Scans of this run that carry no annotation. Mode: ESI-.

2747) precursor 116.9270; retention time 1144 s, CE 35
m/z|Height
59.0123|0.5
60.9918|0.7
73.0280|3.3
90.0083|1.0
99.9243|20.1
116.9270|100.0

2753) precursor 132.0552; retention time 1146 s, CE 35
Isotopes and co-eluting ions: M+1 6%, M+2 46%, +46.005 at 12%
m/z|Height
51.0250|21.6
65.0131|51.6
67.0287|43.4
71.0124|28.1
86.9506|24.8
91.0287|82.9
106.0395|76.0
115.0021|69.8
115.9192|100.0
119.0897|31.9

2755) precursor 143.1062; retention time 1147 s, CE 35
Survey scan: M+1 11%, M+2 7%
m/z|Height
99.0436|5.8
116.9889|5.0
143.1062|100.0

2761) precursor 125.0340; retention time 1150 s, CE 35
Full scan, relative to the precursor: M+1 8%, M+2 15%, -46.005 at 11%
m/z|Height
52.0529|12.6
67.0287|36.1
90.9560|16.4
94.9793|25.2
125.0341|100.0

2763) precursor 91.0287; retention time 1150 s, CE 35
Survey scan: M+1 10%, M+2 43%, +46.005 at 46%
m/z|Height
64.0176|3.8
74.9893|74.1
75.9607|10.4
91.0286|100.0

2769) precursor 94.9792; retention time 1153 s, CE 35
m/z|Height
58.9704|2.8
76.9685|100.0
94.9792|44.2

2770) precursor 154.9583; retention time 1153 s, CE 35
m/z|Height
76.9685|1.0
136.9472|2.0
154.9581|100.0

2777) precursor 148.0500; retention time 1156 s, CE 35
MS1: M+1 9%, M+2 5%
m/z|Height
63.0500|47.4
65.0130|40.8
73.0744|57.8
106.0396|100.0
121.0507|59.8
122.0343|61.5

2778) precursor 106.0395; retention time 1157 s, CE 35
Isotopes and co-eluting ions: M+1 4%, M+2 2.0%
m/z|Height
64.0178|9.9
65.0131|13.4
79.0292|1.1
106.0395|100.0

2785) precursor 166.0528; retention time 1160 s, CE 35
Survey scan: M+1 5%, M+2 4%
m/z|Height
79.9558|35.4
80.9636|3.2
166.0528|100.0

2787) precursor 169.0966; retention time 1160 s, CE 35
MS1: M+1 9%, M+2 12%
m/z|Height
125.0952|8.6
169.0969|100.0

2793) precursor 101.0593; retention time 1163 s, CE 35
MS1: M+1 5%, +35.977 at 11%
m/z|Height
56.9943|5.7
60.9915|3.5
77.9400|1.1
83.0897|1.2
97.8966|1.2
101.0593|100.0

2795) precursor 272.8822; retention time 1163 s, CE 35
m/z|Height
116.9270|100.0
228.7971|2.9
254.9187|5.6
272.8860|3.9

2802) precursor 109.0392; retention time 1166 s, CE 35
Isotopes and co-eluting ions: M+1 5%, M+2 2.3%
m/z|Height
54.7356|22.7
60.7352|21.5
68.0126|100.0
77.0380|23.8
91.1836|43.4
93.0197|25.5
103.2821|22.6
104.3879|26.5

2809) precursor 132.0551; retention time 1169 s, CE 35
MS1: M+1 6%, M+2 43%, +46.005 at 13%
m/z|Height
57.0632|20.7
65.0130|28.7
71.0123|41.4
91.0286|74.7
106.0396|70.0
108.9107|23.3
115.0022|50.6
115.9191|100.0

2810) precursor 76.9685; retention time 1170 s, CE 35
m/z|Height
58.9704|2.7
59.9658|0.5
59.9837|0.5
76.9685|100.0

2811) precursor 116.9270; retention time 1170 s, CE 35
m/z|Height
60.9916|1.0
72.9684|0.7
73.0279|4.2
90.0083|1.7
99.9242|21.9
116.9270|100.0

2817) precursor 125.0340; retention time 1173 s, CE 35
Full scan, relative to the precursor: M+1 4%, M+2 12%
m/z|Height
60.8966|15.8
65.9970|22.7
67.0287|32.8
100.8951|13.7
107.0611|14.2
125.0340|100.0

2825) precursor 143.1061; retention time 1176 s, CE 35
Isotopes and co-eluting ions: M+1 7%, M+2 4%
m/z|Height
51.9946|3.0
61.0303|3.4
96.9640|3.8
99.0436|8.6
143.1061|100.0

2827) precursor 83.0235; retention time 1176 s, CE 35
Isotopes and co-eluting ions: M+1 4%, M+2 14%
m/z|Height
54.0379|1.4
56.8943|1.3
64.0411|1.2
65.0130|1.3
83.0235|100.0

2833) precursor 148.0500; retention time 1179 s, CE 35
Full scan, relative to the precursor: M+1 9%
m/z|Height
58.2707|40.9
63.0154|35.6
63.6282|41.7
78.4871|42.3
80.3989|45.6
97.7005|45.4
106.0395|100.0
138.8905|46.7

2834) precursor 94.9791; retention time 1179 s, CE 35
m/z|Height
58.9704|2.7
76.9685|100.0
94.9791|41.7

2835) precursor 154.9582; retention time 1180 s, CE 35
m/z|Height
76.9687|0.8
136.9469|2.0
154.9580|100.0

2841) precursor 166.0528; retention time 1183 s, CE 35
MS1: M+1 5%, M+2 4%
m/z|Height
79.9558|37.6
80.9637|3.0
166.0528|100.0

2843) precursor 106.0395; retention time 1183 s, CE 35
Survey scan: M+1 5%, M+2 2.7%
m/z|Height
61.0737|0.8
64.0177|10.4
65.0129|11.3
79.0288|1.0
106.0394|100.0

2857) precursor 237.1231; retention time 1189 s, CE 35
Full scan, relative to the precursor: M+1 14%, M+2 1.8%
m/z|Height
73.0190|1.8
110.0216|2.0
164.1057|2.3
184.1768|2.1
193.1330|16.1
194.0967|2.1
227.0474|2.2
237.1233|100.0

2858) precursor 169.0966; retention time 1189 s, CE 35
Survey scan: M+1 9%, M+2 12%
m/z|Height
60.8854|3.7
71.0122|8.1
95.8867|3.7
116.9051|4.2
125.0955|8.8
169.0968|100.0

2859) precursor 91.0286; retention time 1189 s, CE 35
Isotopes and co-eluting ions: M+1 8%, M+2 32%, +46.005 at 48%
m/z|Height
59.9659|2.8
63.9136|2.0
64.0179|3.0
74.9893|75.0
75.9607|8.7
91.0286|100.0

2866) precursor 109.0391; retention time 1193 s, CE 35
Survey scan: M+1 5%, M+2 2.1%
m/z|Height
57.2525|16.7
57.4090|16.8
68.0127|100.0
75.0666|16.1
75.5976|15.8
80.3367|18.7
90.7431|17.7
91.1848|28.7

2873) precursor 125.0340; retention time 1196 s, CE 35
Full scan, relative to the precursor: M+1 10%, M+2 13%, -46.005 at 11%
m/z|Height
64.9676|14.0
65.9971|18.1
67.0287|32.9
79.9558|15.3
125.0342|100.0

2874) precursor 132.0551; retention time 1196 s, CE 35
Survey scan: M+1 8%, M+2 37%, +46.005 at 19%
m/z|Height
65.0130|44.0
71.0800|25.0
91.0287|81.5
92.0320|27.4
106.0395|85.1
115.0020|42.9
115.9190|100.0

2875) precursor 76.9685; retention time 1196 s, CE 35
m/z|Height
58.9704|2.5
59.9658|0.6
59.9838|0.6
76.9685|100.0

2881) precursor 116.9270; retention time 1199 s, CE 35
m/z|Height
60.9916|1.7
73.0280|4.4
89.9974|0.6
90.0083|1.4
98.9944|0.6
99.0073|0.8
99.9243|21.6
101.1028|0.5
116.9270|100.0

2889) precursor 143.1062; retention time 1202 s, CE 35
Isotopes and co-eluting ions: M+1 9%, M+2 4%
m/z|Height
69.9573|3.6
78.9984|4.4
97.1173|3.2
99.0441|4.4
115.8607|3.9
143.1062|100.0

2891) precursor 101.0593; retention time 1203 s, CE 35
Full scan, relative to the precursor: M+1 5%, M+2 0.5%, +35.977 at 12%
m/z|Height
56.9943|5.7
60.9916|3.0
61.3485|1.1
70.4298|1.0
81.8252|1.1
95.3251|1.1
96.2073|1.0
101.0592|100.0

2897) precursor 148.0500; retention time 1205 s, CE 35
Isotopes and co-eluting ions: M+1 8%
m/z|Height
65.0130|69.8
89.0909|60.7
97.1055|51.4
106.0398|96.7
122.0344|100.0
127.8391|60.5
145.8564|64.6

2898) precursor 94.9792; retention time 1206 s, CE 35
m/z|Height
58.9705|2.7
76.9685|100.0
94.9792|41.8

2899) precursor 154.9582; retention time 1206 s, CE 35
m/z|Height
76.9685|0.9
80.9635|0.8
136.9475|2.2
137.0600|0.5
154.9580|100.0

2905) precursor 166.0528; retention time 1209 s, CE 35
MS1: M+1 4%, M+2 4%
m/z|Height
79.9558|36.9
80.9637|2.8
166.0528|100.0

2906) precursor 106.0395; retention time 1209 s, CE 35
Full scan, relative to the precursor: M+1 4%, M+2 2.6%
m/z|Height
64.0178|8.1
65.0130|13.4
81.0506|0.9
106.0395|100.0

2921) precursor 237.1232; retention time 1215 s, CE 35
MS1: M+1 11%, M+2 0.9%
m/z|Height
193.1334|15.1
237.1235|100.0

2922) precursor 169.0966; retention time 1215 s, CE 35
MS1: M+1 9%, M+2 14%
m/z|Height
71.0124|6.4
125.0954|8.1
150.9693|5.9
169.0969|100.0

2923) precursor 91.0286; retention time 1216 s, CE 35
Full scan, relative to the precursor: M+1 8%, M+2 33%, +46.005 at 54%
m/z|Height
50.0022|1.8
60.0272|1.8
64.0177|4.3
74.9893|62.4
75.9606|7.0
91.0287|100.0

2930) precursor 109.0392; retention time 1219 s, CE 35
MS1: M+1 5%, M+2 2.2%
m/z|Height
50.5332|12.3
54.2809|15.0
68.0126|100.0
70.6090|13.5
73.4664|15.5
91.1852|30.0
93.5235|16.5

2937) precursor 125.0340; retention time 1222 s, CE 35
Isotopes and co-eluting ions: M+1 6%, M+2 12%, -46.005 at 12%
m/z|Height
65.9970|22.3
67.0286|24.5
79.9556|15.5
125.0339|100.0

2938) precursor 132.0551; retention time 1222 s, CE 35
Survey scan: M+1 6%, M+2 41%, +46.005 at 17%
m/z|Height
65.0130|32.9
89.9518|17.3
91.0287|58.4
92.0240|17.8
106.0397|49.3
110.8433|20.4
115.0022|26.5
115.9194|100.0
121.0373|19.3

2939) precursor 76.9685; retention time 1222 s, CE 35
m/z|Height
58.9704|2.7
59.9657|0.7
59.9838|1.1
76.9685|100.0

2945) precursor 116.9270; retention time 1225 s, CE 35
m/z|Height
60.9915|1.7
73.0279|4.2
90.0083|2.7
99.9242|20.7
116.9269|100.0

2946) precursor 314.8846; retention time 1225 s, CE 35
m/z|Height
54.0670|1.9
274.8922|9.0
296.8401|4.2
296.8740|93.1
314.8840|100.0

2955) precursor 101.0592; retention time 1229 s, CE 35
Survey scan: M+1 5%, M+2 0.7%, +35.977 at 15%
m/z|Height
56.9943|5.7
60.9916|3.0
65.0331|1.2
66.8954|1.3
101.0592|100.0

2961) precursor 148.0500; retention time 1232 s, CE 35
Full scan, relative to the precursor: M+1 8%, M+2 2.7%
m/z|Height
57.0512|27.3
72.0502|30.4
106.0397|100.0
106.0733|41.8
107.0234|39.7
122.0233|42.6
122.0345|66.1

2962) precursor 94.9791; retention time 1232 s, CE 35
m/z|Height
58.9704|2.8
76.9685|100.0
94.9791|42.7

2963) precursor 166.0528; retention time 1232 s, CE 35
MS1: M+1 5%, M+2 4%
m/z|Height
79.9558|34.6
80.9636|3.1
166.0528|100.0

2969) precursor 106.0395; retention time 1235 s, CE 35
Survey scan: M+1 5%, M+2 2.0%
m/z|Height
60.8954|0.5
64.0178|7.1
65.0131|12.6
65.9969|0.8
73.9361|0.6
79.0287|1.1
89.0785|0.6
106.0395|100.0

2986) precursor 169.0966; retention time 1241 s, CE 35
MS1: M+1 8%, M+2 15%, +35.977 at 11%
m/z|Height
57.0291|2.8
64.9579|3.2
71.0123|8.2
86.1010|3.5
115.0354|3.5
121.1550|3.6
125.0955|8.4
169.0968|100.0

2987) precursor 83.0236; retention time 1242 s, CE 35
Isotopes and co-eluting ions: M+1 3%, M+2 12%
m/z|Height
50.3798|1.1
65.0130|3.4
83.0235|100.0

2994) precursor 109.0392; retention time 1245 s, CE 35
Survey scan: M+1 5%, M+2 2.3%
m/z|Height
51.6308|10.6
53.4287|12.6
54.0798|12.0
62.2531|16.2
63.1295|14.7
68.0128|100.0
83.6147|14.7
91.1831|24.8
95.4466|15.4

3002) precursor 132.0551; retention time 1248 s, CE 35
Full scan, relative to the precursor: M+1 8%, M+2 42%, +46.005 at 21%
m/z|Height
55.9010|20.5
57.0433|23.6
57.9808|21.3
65.0128|43.7
82.0399|29.0
91.0287|75.3
92.0130|25.8
106.0394|100.0
115.0020|51.4
115.9189|79.6

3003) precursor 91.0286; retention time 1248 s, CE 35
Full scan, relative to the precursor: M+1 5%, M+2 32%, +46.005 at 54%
m/z|Height
64.0178|5.0
74.9893|63.0
75.9605|12.0
91.0286|100.0

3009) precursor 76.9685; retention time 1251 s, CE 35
m/z|Height
58.9705|2.7
59.9839|0.9
76.9685|100.0

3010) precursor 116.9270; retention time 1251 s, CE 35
m/z|Height
60.9916|2.0
72.9685|0.6
73.0279|4.7
86.0484|0.6
90.0082|2.6
99.0070|0.7
99.9243|20.7
116.9270|100.0

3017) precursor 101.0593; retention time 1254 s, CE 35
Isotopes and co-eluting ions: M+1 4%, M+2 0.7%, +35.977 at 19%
m/z|Height
56.9943|7.0
60.9916|4.8
71.8921|1.1
80.0106|1.3
101.0592|100.0

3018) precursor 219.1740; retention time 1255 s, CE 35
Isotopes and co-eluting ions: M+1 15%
m/z|Height
53.7729|1.2
71.8611|1.1
135.5283|1.1
136.2755|1.1
140.3404|1.1
219.1741|100.0

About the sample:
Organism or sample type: Mus musculus
Instrument: Thermo Q Exactive Orbitrap
Study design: Atlas of fetal mouse metabolism during mid-to-late gestation in normal and diabetic (Akita) pregnancy using 13C-glucose infusion. Fetal tissues were harvested at several embryonic days and infusion time points. This dataset covers placenta samples from wild type and Akita dams.
Preparation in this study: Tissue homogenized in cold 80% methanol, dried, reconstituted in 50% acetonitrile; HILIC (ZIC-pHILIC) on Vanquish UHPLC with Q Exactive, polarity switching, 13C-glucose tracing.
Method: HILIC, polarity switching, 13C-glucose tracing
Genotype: Akita (diabetic dam)
Material: placenta
This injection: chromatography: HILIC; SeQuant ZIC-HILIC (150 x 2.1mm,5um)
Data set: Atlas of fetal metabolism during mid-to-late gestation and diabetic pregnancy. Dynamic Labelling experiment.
